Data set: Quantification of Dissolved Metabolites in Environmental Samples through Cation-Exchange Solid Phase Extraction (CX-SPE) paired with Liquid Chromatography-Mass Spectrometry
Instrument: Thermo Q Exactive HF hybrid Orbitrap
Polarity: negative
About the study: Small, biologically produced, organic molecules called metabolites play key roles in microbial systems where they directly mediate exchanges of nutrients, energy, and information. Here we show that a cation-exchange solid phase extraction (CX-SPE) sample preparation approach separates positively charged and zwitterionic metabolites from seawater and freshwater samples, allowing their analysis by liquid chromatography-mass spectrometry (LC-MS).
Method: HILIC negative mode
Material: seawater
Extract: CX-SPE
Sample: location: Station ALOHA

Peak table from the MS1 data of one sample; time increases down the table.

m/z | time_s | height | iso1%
165.992 | 872 | 1.4e5 | -
69.008 | 872 | 1.2e5 | -
174.078 | 872 | 7.2e4 | -
117.020 | 872 | 6.2e4 | -
135.019 | 872 | 5.2e4 | -
229.085 | 872 | 5.1e4 | -
170.047 | 872 | 5.1e4 | -
114.019 | 874 | 1.5e5 | -
156.056 | 874 | 1.0e5 | -
108.039 | 874 | 9.3e4 | -
122.071 | 874 | 5.9e4 | -
182.009 | 875 | 1.3e5 | -
61.001 | 876 | 3.5e5 | -
141.000 | 876 | 1.4e5 | -
334.897 | 876 | 6.9e4 | -
204.497 | 878 | 2.7e5 | 26
228.932 | 878 | 2.5e5 | -
188.939 | 878 | 1.8e5 | -
198.954 | 878 | 9.4e4 | -
294.904 | 878 | 9.0e4 | -
256.927 | 878 | 6.1e4 | -
210.932 | 878 | 5.7e4 | -
108.488 | 878 | 5.1e4 | -
312.012 | 878 | 5.1e4 | -
150.962 | 879 | 8.6e4 | -
287.954 | 880 | 1.1e5 | -
61.027 | 880 | 5.7e4 | -
216.934 | 881 | 7.9e4 | -
366.928 | 881 | 5.7e4 | -
98.955 | 883 | 3.1e5 | -
110.969 | 883 | 1.7e5 | -
330.872 | 883 | 5.8e4 | -
217.985 | 883 | 5.0e4 | -
190.965 | 884 | 2.9e5 | -
252.902 | 884 | 5.8e4 | -
210.972 | 885 | 3.8e5 | -
270.940 | 885 | 2.5e5 | -
262.954 | 885 | 1.9e5 | -
200.965 | 885 | 1.9e5 | -
209.976 | 885 | 1.0e5 | -
